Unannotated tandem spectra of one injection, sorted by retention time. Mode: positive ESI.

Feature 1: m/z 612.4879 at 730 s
- LARGE (> 30 %): 612.495
- MEDIUM (10–30 %): 283.318,609.388
- SMALL (≤ 10 %): 150.930,152.035,179.232,203.826,252.874,310.315,319.171,371.270,422.347,492.550,493.434,528.449,547.506,566.900,569.366,569.424,572.539,573.535,577.340,608.614,609.507,610.448,610.508,610.627

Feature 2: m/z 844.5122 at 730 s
- LARGE (> 30 %): 775.528,776.535
- MEDIUM (10–30 %): 44.997,226.949,238.921,362.930,497.307,523.587,587.427,777.536,779.500,797.115,797.515,799.524,840.491,841.688,842.482
- SMALL (≤ 10 %): 156.067,243.946,259.065,291.160,294.932,305.175,338.072,353.191,363.909,378.897,381.320,436.315,494.555,495.585,566.880,567.170,588.489,713.369,840.609

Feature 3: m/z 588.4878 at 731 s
- LARGE (> 30 %): 144.081,158.966,159.121,226.948,250.256,271.253,335.259,362.933,430.897,461.283,554.497,555.342,568.555,572.504,586.412,586.477,586.536
- MEDIUM (10–30 %): 163.143,216.921,237.108,282.272,296.759,313.271,320.287,335.313,336.189,390.339,394.333,398.832,437.171,463.029,523.337,525.990,536.495,543.363,569.489

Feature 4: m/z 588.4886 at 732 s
- LARGE (> 30 %): 131.090,160.123,184.886,217.077,227.013,232.212,246.224,249.184,249.923,261.226,275.119,276.242,296.287,304.275,313.274,314.300,331.202,332.267,335.260,362.874,376.320,395.331,412.204,453.872,456.841,466.541,473.315,537.513,543.556,554.506,555.327,569.547,572.509,573.478,586.473,586.547

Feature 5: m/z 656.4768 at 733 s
- LARGE (> 30 %): 588.499,589.506
- MEDIUM (10–30 %): 142.941,164.923,320.875,356.243
- SMALL (≤ 10 %): 125.058,226.953,245.959,247.021,251.070,283.324,297.155,310.210,364.928,474.888,495.560,500.437,519.258,557.520,587.492,588.658,590.407,590.514,610.482,626.846,642.314,654.941

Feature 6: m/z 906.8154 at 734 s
- LARGE (> 30 %): 226.952,362.928,702.866,770.859,775.538,904.563
- MEDIUM (10–30 %): 158.962,227.960,430.917,494.567,498.905,566.897,577.284,606.287,634.885,661.302,776.540,839.499,903.566
- SMALL (≤ 10 %): 160.904,164.923,265.031,420.894,429.334,453.528,459.230,503.843,515.260,607.306,634.944,654.145,703.865,744.554,750.780,838.847,841.841

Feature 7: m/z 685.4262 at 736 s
- LARGE (> 30 %): 107.965,136.114,158.966,159.961,181.119,184.875,216.965,226.946,232.906,268.963,379.258,380.908,397.005,414.169,436.893,463.127,479.316,482.048,494.570,509.586,524.612,544.729,550.491,555.001,570.498,584.243,600.495,619.529,620.405,620.440,623.673,672.811,682.437,682.515,683.441,683.565

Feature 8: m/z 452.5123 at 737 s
- LARGE (> 30 %): 452.518
- SMALL (≤ 10 %): 158.961,228.266,242.290,243.282,259.017,280.914,317.903,367.224,383.300,450.731

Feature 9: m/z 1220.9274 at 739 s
- LARGE (> 30 %): 279.190,557.484,558.487,685.427
- MEDIUM (10–30 %): 430.908,559.492,560.496,566.876,634.859,686.435,687.427,703.439,1220.910
- SMALL (≤ 10 %): 154.904,158.964,227.955,243.939,280.196,300.198,369.224,474.946,498.894,553.577,557.281,564.483,564.516,601.127,608.857,632.515,661.579,724.997,777.109,790.768,810.395,892.542,941.290

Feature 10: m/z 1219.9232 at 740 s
- LARGE (> 30 %): 279.191,557.487,685.431,686.437
- MEDIUM (10–30 %): 226.951,226.983,280.196,558.493,559.487,566.886,607.398,660.917,664.499,1219.941
- SMALL (≤ 10 %): 256.279,352.891,404.902,431.928,472.894,498.909,543.954,552.445,555.603,558.750,560.497,564.515,574.508,615.287,623.584,635.856,685.598,753.705,776.536,816.507,1149.028,1173.758

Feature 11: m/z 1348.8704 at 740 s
- LARGE (> 30 %): 685.433,686.438
- MEDIUM (10–30 %): 687.442
- SMALL (≤ 10 %): 685.530,688.445,1348.885

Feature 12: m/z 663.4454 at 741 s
- LARGE (> 30 %): 362.929,439.206,495.269,607.390,661.448
- MEDIUM (10–30 %): 142.941,226.955,251.054,294.938,302.261,383.140,430.913,440.206,458.846,496.275,497.263,498.906,551.329,552.332,593.382,594.376,608.399,634.928,659.491,660.419,661.169
- SMALL (≤ 10 %): 136.061,144.942,147.114,158.964,252.905,259.282,364.194,406.206,511.584,643.286

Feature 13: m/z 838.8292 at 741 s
- LARGE (> 30 %): 226.952,566.892,702.870
- MEDIUM (10–30 %): 158.963,160.967,173.077,175.124,294.938,430.915,498.911,634.877,635.892,685.441,775.547
- SMALL (≤ 10 %): 174.142,179.111,182.193,227.961,243.952,255.912,362.931,528.816,621.438,634.447,638.434,640.805,647.438,660.417,676.467,700.437,704.441,704.858,705.435,769.631,770.856,774.405

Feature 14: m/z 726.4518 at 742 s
- LARGE (> 30 %): 685.441,686.443
- MEDIUM (10–30 %): 687.447

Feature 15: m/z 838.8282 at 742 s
- LARGE (> 30 %): 226.954,362.928
- MEDIUM (10–30 %): 158.965,172.116,175.124,430.917,498.903,566.894,702.873,775.531
- SMALL (≤ 10 %): 65.046,128.121,160.097,173.075,176.148,177.138,178.099,227.954,243.930,284.961,294.938,379.926,390.902,425.421,431.920,432.909,451.944,510.176,587.853,601.506,634.884,702.003,704.871,770.863,775.543,836.561

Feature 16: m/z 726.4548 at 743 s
- LARGE (> 30 %): 685.441,686.444
- MEDIUM (10–30 %): 687.447

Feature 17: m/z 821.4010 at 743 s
- LARGE (> 30 %): 685.439,686.440
- MEDIUM (10–30 %): 155.196,161.107,226.952,687.439,753.560
- SMALL (≤ 10 %): 103.103,153.113,157.084,157.173,158.109,158.966,162.129,164.149,184.035,294.939,331.190,336.942,362.945,442.536,447.918,489.304,566.889,651.501,664.466,688.441,689.416,750.579,753.450,817.561,818.507,818.628,819.093,819.548,821.413

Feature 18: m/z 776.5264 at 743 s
- LARGE (> 30 %): 115.082,118.121,154.968,158.962,226.954,313.273,362.937,437.197,446.287,473.076,495.279,496.298,497.314,519.306,538.361,637.405,662.946,773.378,773.595
- MEDIUM (10–30 %): 111.090,112.076,155.075,200.948,351.222,362.903,475.334,499.248,521.109,521.306,634.888,638.434,641.833,674.455,694.828,747.441,774.077

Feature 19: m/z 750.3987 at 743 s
- LARGE (> 30 %): 685.440,686.439,709.384,710.385,711.389
- MEDIUM (10–30 %): 146.116,687.445,693.356,694.354,712.383
- SMALL (≤ 10 %): 109.097,147.123,158.963,226.954,289.200,430.919,441.302,458.326,470.288,497.290,498.905,552.342,571.516,612.506,616.296,654.664,655.306,691.416,711.451,714.424,746.369,746.861,747.563,747.892,748.548,748.871

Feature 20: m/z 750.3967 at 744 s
- LARGE (> 30 %): 685.434,686.437,709.381,710.383,711.382,712.381
- MEDIUM (10–30 %): 226.953
- SMALL (≤ 10 %): 146.118,147.121,227.962,234.037,252.047,252.872,276.270,320.885,346.791,431.917,437.149,471.300,552.320,557.337,578.501,612.516,631.428,653.312,662.455,681.530,683.990,687.441,693.350,698.070,709.516,713.250,713.391,746.839,746.882

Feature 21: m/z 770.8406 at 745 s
- LARGE (> 30 %): 158.963,226.949,362.924,430.912,498.900,566.890
- MEDIUM (10–30 %): 112.111,235.140,417.020,497.303,499.899,634.888,702.858,703.858
- SMALL (≤ 10 %): 135.001,147.116,161.135,227.953,294.936,380.148,395.188,432.922,432.963,473.079,493.390,495.249,511.289,519.293,549.098,585.419,605.433,613.491,636.424,637.403,656.877,708.504

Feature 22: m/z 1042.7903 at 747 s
- LARGE (> 30 %): 226.949,362.926,770.856
- MEDIUM (10–30 %): 267.980,294.941,380.366,382.290,430.914,494.566,500.967,540.905,568.904,583.250,634.883,685.432,701.350,702.879,704.844,838.849,839.463,839.497,840.516,906.831,907.840,952.610
- SMALL (≤ 10 %): 333.107,385.304,387.202,436.974,542.860,648.513,761.377,772.904,839.852,840.475,999.575

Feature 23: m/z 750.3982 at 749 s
- LARGE (> 30 %): 709.380,710.383,711.380
- MEDIUM (10–30 %): 712.383
- SMALL (≤ 10 %): 713.379

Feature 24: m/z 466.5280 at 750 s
- LARGE (> 30 %): 466.534
- SMALL (≤ 10 %): 158.964,210.111,213.233,226.954,228.268,242.282,270.307,282.307,329.046,362.924,403.257,463.313,463.746,464.350,464.523

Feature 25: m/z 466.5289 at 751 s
- LARGE (> 30 %): 466.528
- SMALL (≤ 10 %): 158.963,214.250,226.949,242.279,274.803,341.117,400.082,461.378,464.517

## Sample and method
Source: Cyanobacteria
MS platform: maXis
Preparation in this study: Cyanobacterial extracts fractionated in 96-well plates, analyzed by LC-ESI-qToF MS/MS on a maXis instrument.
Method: LC-ESI-qToF MS/MS, maXis
Project: Cyanobacteria
